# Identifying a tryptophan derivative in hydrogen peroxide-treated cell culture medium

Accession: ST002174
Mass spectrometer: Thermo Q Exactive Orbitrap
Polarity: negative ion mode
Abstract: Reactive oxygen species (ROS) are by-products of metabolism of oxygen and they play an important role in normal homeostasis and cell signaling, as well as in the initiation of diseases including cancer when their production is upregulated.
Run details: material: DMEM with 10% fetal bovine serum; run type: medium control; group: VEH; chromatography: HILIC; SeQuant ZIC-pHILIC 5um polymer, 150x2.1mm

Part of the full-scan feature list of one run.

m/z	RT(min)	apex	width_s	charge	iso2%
134.9149	14.56	5.6e4	20	-	-
156.9384	14.56	4.0e4	11	-	-
338.8547	14.56	3.1e4	19	-	-
308.0480	14.56	2.9e4	17	-	-
91.0052	14.56	2.8e4	74	-	-
255.8937	14.56	2.5e4	15	-	-
97.2217	14.56	2.3e4	13	-	-
136.9390	14.58	1.9e5	20	1	14
79.9562	14.58	1.1e5	11	-	-
178.9120	14.58	5.4e4	9	-	-
98.9723	14.58	5.2e4	12	-	-
180.9418	14.58	5.0e4	20	-	-
136.9516	14.58	3.7e4	21	-	-
155.0704	14.58	3.6e4	215	-	-
212.8343	14.58	3.6e4	42	-	-
272.9050	14.58	3.4e4	14	-	-
91.0290	14.58	3.0e4	17	-	-
197.9219	14.58	2.9e4	15	-	-
96.6969	14.58	2.8e4	12	-	-
332.8380	14.58	2.6e4	9	-	-
196.9726	14.58	2.5e4	16	-	-
294.8909	14.58	2.4e4	11	-	-
628.5195	14.58	2.4e4	16	-	-
226.2680	14.58	2.3e4	12	-	-
279.3430	14.58	2.1e4	19	-	-
164.0708	14.58	2.1e4	45	-	-
96.9935	14.60	6.9e4	9	-	-
434.8265	14.60	5.2e4	16	-	-
98.9367	14.60	4.8e4	12	-	-
259.8394	14.60	3.3e4	16	-	-
100.9590	14.60	3.3e4	12	-	-
95.9511	14.60	2.7e4	12	-	-
96.9711	14.60	2.5e4	12	-	-
96.9769	14.63	1.7e5	7	-	-
96.9065	14.63	8.7e4	11	-	-
93.0179	14.63	5.6e4	13	-	-
120.9367	14.63	4.1e4	21	-	-
290.9679	14.63	4.0e4	11	-	-
196.8719	14.63	2.7e4	14	-	-
353.5391	14.63	2.6e4	17	-	-
84.0080	14.65	1.9e5	549	-	-
98.9727	14.65	4.6e4	13	-	-
450.7917	14.65	3.9e4	16	-	-
434.8141	14.65	3.8e4	17	-	-
214.8324	14.65	3.1e4	43	-	-
98.9373	14.65	2.4e4	9	-	-
196.8662	14.65	2.2e4	29	-	-
194.9751	14.67	2.0e5	11	-	-
256.8902	14.67	3.3e4	17	-	-
203.8338	14.67	3.2e4	43	-	-
220.1784	14.67	2.5e4	35	-	-
315.8651	14.67	2.3e4	5	-	-
122.9924	14.67	2.2e4	18	-	-
91.0389	14.69	9.7e4	8	-	-
98.9657	14.69	6.0e4	196	-	-
105.9349	14.71	1.8e5	289	-	-
194.8787	14.71	1.4e5	9	-	-
174.0118	14.71	1.0e5	10	-	-
129.0183	14.71	8.4e4	10	-	-
88.0385	14.71	8.1e4	9	-	-
132.0283	14.71	5.2e4	9	-	-
336.8466	14.71	2.6e4	6	-	-
358.8414	14.71	2.5e4	7	-	-
196.8845	14.71	2.4e4	21	-	-
111.0077	14.71	2.2e4	24	-	-
87.0351	14.71	2.2e4	8	-	-
294.8866	14.71	2.2e4	23	-	-
175.0151	14.73	2.0e5	10	-	-
133.0317	14.73	1.8e5	10	-	-
176.0184	14.73	1.3e5	10	-	-
238.8912	14.73	6.9e4	9	-	-
175.9362	14.73	6.0e4	13	-	-
131.0250	14.73	5.8e4	10	-	-
115.0211	14.73	3.6e4	10	-	-
130.0216	14.73	3.4e4	10	-	-
238.8786	14.73	2.6e4	9	-	-
254.8563	14.73	2.4e4	10	-	-
194.9359	14.75	1.7e5	7	-	-
91.0389	14.75	9.8e4	9	-	-
272.9147	14.75	4.9e4	9	-	-
336.8685	14.75	2.9e4	13	-	-
296.9218	14.75	2.9e4	8	-	-
96.9071	14.75	2.7e4	7	-	-
374.8995	14.75	2.7e4	8	-	-
218.9440	14.75	2.6e4	17	-	-
158.9337	14.78	9.6e4	70	-	-
216.9186	14.78	8.5e4	34	-	-
187.0242	14.78	4.9e4	9	-	-
254.9911	14.78	2.7e4	13	-	-
260.8734	14.78	2.6e4	22	-	-
216.9809	14.80	6.5e4	12	-	-
272.9219	14.80	6.1e4	12	-	-
271.9251	14.80	6.0e4	12	1	-
192.9094	14.80	3.4e4	103	-	-
253.9143	14.80	3.2e4	12	-	-
205.8320	14.80	2.7e4	45	-	-
426.8806	14.80	2.5e4	11	-	-
189.0398	14.80	2.2e4	20	-	-
330.8923	14.82	4.9e4	11	1	-
133.0133	14.82	4.3e4	81	-	-
132.8668	14.84	5.5e4	16	-	-
93.0179	14.84	4.8e4	68	-	-
126.9026	14.84	2.1e4	123	-	-
174.9462	14.86	1.7e5	79	-	-
175.0241	14.86	1.4e5	11	1	-
137.0267	14.86	6.9e4	44	-	-
170.9962	14.86	4.4e4	144	-	-
359.0786	14.86	2.1e4	11	-	-
238.9007	14.89	3.6e4	66	-	-
234.9135	14.89	2.8e4	37	-	-
166.9978	14.89	2.2e4	16	-	-
194.9459	14.89	2.2e4	75	-	-
139.0061	14.91	3.1e4	93	-	-
132.0557	14.93	1.9e5	46	-	-
145.0510	14.93	1.6e5	4	-	-
130.0401	14.93	6.1e4	43	-	-
162.0665	14.93	4.7e4	43	-	-
187.0620	14.93	3.2e4	26	-	-
161.0463	14.93	3.1e4	25	-	-
216.0887	14.93	2.7e4	41	-	-
154.0613	14.93	2.3e4	66	-	-
188.0573	14.93	2.2e4	19	-	-
106.0203	14.93	2.2e4	22	-	-
163.0617	14.96	1.4e5	46	-	-
148.0507	14.96	1.1e5	43	-	-
121.0509	14.96	9.3e4	44	-	-
134.0350	14.96	6.4e4	46	-	-
186.0779	14.96	5.9e4	43	-	-
175.0619	14.96	5.5e4	44	-	-
159.0667	14.96	5.4e4	7	-	-
105.0448	14.96	5.3e4	47	-	-
147.0667	14.96	5.2e4	43	-	-
171.0670	14.96	5.1e4	18	-	-
123.0554	14.96	5.0e4	47	-	-
149.0460	14.96	4.7e4	44	-	-
121.0397	14.96	3.9e4	46	-	-
172.0622	14.96	3.6e4	43	-	-
209.0088	14.96	3.6e4	11	-	-
198.0780	14.96	3.0e4	30	-	-
92.0244	14.98	1.5e5	47	-	-
194.0292	14.98	8.5e4	68	-	-
133.0510	14.98	8.1e4	44	-	-
252.9242	14.98	6.1e4	40	-	-
90.0088	14.98	5.6e4	19	-	-
177.0775	14.98	4.2e4	43	-	-
202.0729	14.98	3.7e4	41	-	-
116.0244	14.98	2.9e4	39	-	-
160.0620	14.98	2.4e4	25	-	-
158.0464	14.98	2.1e4	25	-	-
213.0890	14.98	2.1e4	41	-	-
136.9486	15.03	3.3e4	217	-	-
176.9413	15.03	2.7e4	239	-	-
145.0510	15.05	1.6e5	11	1	-
131.0353	15.05	1.5e5	41	-	-
91.0290	15.05	1.4e5	44	-	-
136.0507	15.05	1.1e5	46	-	-
122.0350	15.05	1.1e5	44	-	-
120.0557	15.05	7.3e4	46	-	-
108.0193	15.05	6.9e4	25	-	-
110.0349	15.05	6.5e4	44	-	-
82.0400	15.05	6.4e4	49	-	-
150.0664	15.05	5.9e4	47	-	-
157.0512	15.05	5.5e4	17	-	-
118.0400	15.05	5.4e4	43	-	-
124.0506	15.05	5.3e4	54	-	-
159.0668	15.05	4.8e4	6	-	-
68.0131	15.05	4.6e4	25	-	-
95.0240	15.05	4.3e4	46	-	-
138.0663	15.05	4.2e4	43	-	-
111.0553	15.05	3.5e4	49	-	-
97.0396	15.05	3.3e4	47	-	-
151.0617	15.05	3.1e4	53	-	-
190.0728	15.05	3.0e4	43	-	-
160.0508	15.05	2.6e4	43	-	-
205.0349	15.05	2.6e4	33	-	-
144.0558	15.05	2.5e4	43	-	-
146.0714	15.05	2.5e4	43	-	-
117.0196	15.05	2.3e4	18	-	-
173.0826	15.05	2.2e4	25	-	-
94.9961	15.09	5.1e4	8	-	-
159.0669	15.12	4.7e4	10	-	-
336.8987	15.16	3.5e4	119	-	-
359.0609	15.16	2.4e4	21	-	-
216.9281	15.16	2.2e4	101	-	-
94.9626	15.23	5.1e4	10	-	-
136.9612	15.23	2.8e4	199	-	-
145.0511	15.28	1.6e5	18	-	-
159.0669	15.28	5.9e4	8	-	-
171.0670	15.28	5.6e4	10	-	-
125.0346	15.28	2.3e4	50	-	-
137.0459	15.28	2.1e4	25	-	-
106.0598	15.28	2.1e4	23	-	-
91.0390	15.33	8.4e4	14	-	-
193.0258	15.35	1.4e5	68	-	-
96.9420	15.35	3.0e4	12	-	-
192.0225	15.37	7.4e4	68	-	-
307.0712	15.37	7.0e4	15	-	-
117.0183	15.39	1.2e5	21	-	-
154.9647	15.39	8.7e4	14	-	-
304.0611	15.39	4.1e4	15	-	-
171.0670	15.39	2.9e4	6	-	-
161.0083	15.39	2.4e4	15	-	-
94.9965	15.42	5.2e4	33	-	-
145.0510	15.49	1.3e5	5	-	-
157.0512	15.49	5.3e4	25	-	-
159.0669	15.49	4.3e4	8	-	-
171.0670	15.49	3.7e4	5	-	-
189.0777	15.49	3.7e4	43	-	-
173.0827	15.49	2.4e4	19	-	-
118.9505	15.51	3.1e4	178	-	-
91.0389	15.56	8.5e4	22	-	-
145.0510	15.58	9.0e4	8	-	-
159.0670	15.58	3.4e4	7	-	-
171.0669	15.58	2.8e4	8	-	-
152.9262	15.62	3.9e4	245	-	-
158.9432	15.67	5.1e4	236	-	-
192.9190	15.72	3.1e4	247	-	-
236.9117	15.72	2.1e4	255	-	-
91.0054	15.77	2.1e4	65	-	-
391.0507	15.79	1.5e5	14	1	9
582.0387	15.84	1.3e5	15	1	-
386.0340	15.84	7.5e4	14	1	14
389.0442	15.84	4.5e4	14	1	-
580.0322	15.84	4.2e4	12	-	-
581.0357	15.84	3.6e4	14	-	-
579.0285	15.86	3.4e4	15	-	-
129.0183	15.86	2.4e4	29	-	-
208.9342	15.88	1.1e5	230	-	-
91.0389	15.88	9.2e4	21	-	-
93.0178	15.88	4.4e4	8	-	-
132.8668	15.90	4.1e4	49	-	-
134.8638	15.90	2.3e4	46	-	-
240.8706	15.98	6.8e4	13	-	-
210.9312	15.98	4.7e4	154	-	-
238.8699	15.98	4.3e4	13	-	-
237.8710	15.98	4.2e4	13	-	-
234.8719	15.98	4.1e4	11	-	-
236.8703	15.98	2.8e4	11	-	-
239.8713	15.98	2.5e4	13	-	-
242.8726	16.00	2.7e4	13	-	-
133.0510	16.02	4.3e4	22	-	-
132.0557	16.04	8.5e4	24	-	-
145.0511	16.04	6.2e4	22	-	-
131.0353	16.04	5.4e4	12	-	-
94.9961	16.04	5.2e4	26	-	-
122.0350	16.04	4.7e4	24	-	-
148.0507	16.04	4.7e4	22	-	-
136.0507	16.04	4.1e4	24	-	-
107.0433	16.04	3.4e4	24	-	-
130.0400	16.04	2.7e4	24	-	-
94.9919	16.07	1.4e5	94	-	-
186.0779	16.07	2.4e4	24	-	-
147.0667	16.07	2.3e4	25	-	-
286.9121	16.14	2.6e4	128	-	-
108.0193	16.21	2.6e4	21	-	-
163.0617	16.23	5.2e4	24	-	-
174.9545	16.30	6.9e4	10	-	-
224.9156	16.32	2.7e4	222	-	-
94.9631	16.39	4.5e4	28	-	-
91.0389	16.44	9.7e4	23	-	-
174.9614	16.44	2.1e4	360	-	-
310.9023	16.53	4.0e4	310	-	-
232.9245	16.55	1.5e5	381	-	-
91.0389	16.55	9.8e4	14	-	-
93.0179	16.55	5.0e4	46	-	-
122.0350	16.64	2.8e4	17	-	-
272.8834	16.74	6.1e4	86	-	-
172.9161	16.74	2.1e4	28	-	-
94.9966	16.76	5.1e4	14	-	-
93.0178	16.83	4.9e4	8	-	-
194.9393	16.85	5.2e4	196	-	-
209.0087	16.90	1.8e5	12	1	-
195.9053	16.92	5.8e4	87	-	-
276.9317	16.97	2.2e4	303	-	-
93.0178	16.99	5.5e4	14	-	-
91.0389	17.13	9.9e4	39	-	-
114.9352	17.20	1.1e5	136	-	-
216.9090	17.20	2.4e4	29	-	-
91.0290	17.29	2.9e4	22	-	-
94.9961	17.32	5.3e4	44	-	-
216.9090	17.34	2.1e4	18	-	-
117.9276	17.41	4.0e4	85	-	-
131.0816	17.45	8.1e4	26	1	-
93.0179	17.48	5.1e4	11	-	-
188.9537	17.48	2.3e4	216	-	-
174.9545	17.50	6.7e4	11	-	-
172.9161	17.57	2.1e4	17	-	-
107.0353	17.66	1.2e5	15	-	-
93.0179	17.66	5.0e4	6	-	-
132.0557	17.66	4.0e4	17	-	-
91.0290	17.66	3.1e4	47	-	-
145.0511	17.66	2.6e4	15	-	-
83.0240	17.68	9.7e4	57	-	-
94.9966	17.71	4.9e4	14	-	-
94.9625	17.78	5.0e4	19	-	-
152.9702	17.85	3.2e4	477	-	-
132.8669	17.85	2.7e4	14	-	-
75.9935	17.89	2.7e4	570	-	-
98.9658	17.94	4.6e4	17	-	-
93.0179	18.01	5.2e4	21	-	-
91.0389	18.03	1.1e5	36	-	-
272.8834	18.03	7.7e4	35	-	-
195.9053	18.03	6.7e4	35	1	-
117.9276	18.03	4.8e4	26	-	-
93.0179	18.10	5.2e4	11	-	-
174.9545	18.19	6.4e4	7	-	-
98.9657	18.24	5.2e4	136	-	-
91.0290	18.24	2.3e4	11	-	-
194.9392	18.38	4.8e4	15	-	-
114.9320	18.45	3.2e4	11	-	-
93.0179	18.49	5.8e4	14	-	-
93.0179	18.63	5.1e4	6	-	-
145.0511	18.68	3.9e4	6	-	-
91.0290	18.68	3.6e4	26	-	-
94.9626	18.70	5.0e4	7	-	-
194.9392	18.70	4.3e4	18	-	-
91.0054	18.73	2.2e4	28	-	-
114.9352	18.75	1.0e5	280	-	-
225.0038	18.80	2.1e4	14	-	-
194.9392	18.82	5.1e4	42	-	-
155.9461	18.89	2.3e4	397	-	-
174.9541	18.91	9.2e4	239	-	-
107.0352	18.93	1.8e5	23	1	-
173.9567	18.93	1.4e5	453	-	-
163.0617	18.93	5.7e4	22	-	-
132.0557	18.93	5.7e4	19	-	-
145.0511	18.93	5.4e4	19	-	-
94.9629	18.93	5.1e4	23	-	-
131.0353	18.93	4.7e4	18	-	-
121.0509	18.93	3.3e4	22	-	-
133.0510	18.93	3.1e4	25	-	-
134.0350	18.93	3.0e4	20	-	-
159.0669	18.93	2.2e4	20	-	-
185.0901	18.98	6.8e4	23	1	-
219.0660	18.98	3.9e4	22	-	-
229.0803	18.98	3.3e4	24	-	-
313.1859	18.98	2.5e4	22	-	-
76.9689	19.00	1.9e5	598	-	-
319.0636	19.00	7.6e4	20	1	-
93.0179	19.02	5.6e4	32	-	-
203.0883	19.05	4.5e4	24	-	-
83.0240	19.12	1.4e5	222	-	-
109.0397	19.12	1.4e5	26	-	-
122.0349	19.12	6.7e4	20	-	-
136.0507	19.12	6.1e4	8	-	-
91.0290	19.12	5.7e4	20	-	-
146.9650	19.12	5.4e4	26	-	-
148.0507	19.12	5.3e4	19	-	-
94.9966	19.12	4.9e4	5	-	-
108.0192	19.12	3.9e4	8	-	-
110.0349	19.12	3.8e4	23	-	-
68.0130	19.12	3.2e4	15	-	-
120.0557	19.12	3.0e4	25	-	-
137.0347	19.12	2.8e4	572	-	-
150.0663	19.12	2.7e4	23	-	-
95.0240	19.12	2.6e4	22	-	-
107.0240	19.12	2.5e4	19	-	-
149.0460	19.12	2.4e4	26	-	-
186.0779	19.12	2.4e4	18	-	-
90.0087	19.12	2.3e4	8	-	-
118.0400	19.12	2.2e4	19	-	-
175.0619	19.12	2.1e4	18	-	-
91.0389	19.16	1.1e5	50	-	-
92.0243	19.16	5.4e4	39	-	-
94.9960	19.16	5.2e4	33	-	-
236.9530	19.18	2.9e4	437	-	-
91.0290	19.18	2.9e4	19	-	-
94.9632	19.20	4.7e4	10	-	-
93.0178	19.25	5.6e4	7	-	-
313.9312	19.37	1.1e5	437	-	-
172.9159	19.43	2.1e4	37	-	-
107.0353	19.48	9.3e4	11	-	-
93.0179	19.48	5.2e4	17	-	-
194.9392	19.53	4.1e4	7	-	-
96.9764	19.62	1.5e5	10	-	-
94.9632	19.62	4.3e4	13	-	-
194.9392	19.62	4.1e4	8	-	-
94.9966	19.67	4.9e4	6	-	-
93.0178	19.74	5.7e4	14	-	-
194.9392	19.76	4.7e4	28	-	-
94.9961	19.85	5.3e4	75	-	-
110.0349	19.85	3.3e4	31	-	-
91.0366	19.85	2.4e4	112	-	-
91.0389	19.87	1.2e5	43	-	-
109.0396	19.92	1.1e5	31	1	-
132.0557	19.92	6.6e4	20	-	-
145.0511	19.92	6.3e4	17	-	-
163.0617	19.92	5.1e4	27	-	-
122.0349	19.92	4.9e4	23	-	-
91.0290	19.92	4.3e4	37	-	-
131.0353	19.92	4.2e4	19	-	-
148.0507	19.92	4.1e4	29	-	-
136.0507	19.92	3.9e4	29	-	-
133.0510	19.92	3.5e4	19	-	-
120.0557	19.92	3.0e4	24	-	-
121.0509	19.92	2.9e4	31	-	-
134.0350	19.92	2.8e4	21	-	-
150.0663	19.92	2.3e4	31	-	-
149.0460	19.92	2.3e4	35	-	-
147.0667	19.92	2.2e4	23	-	-
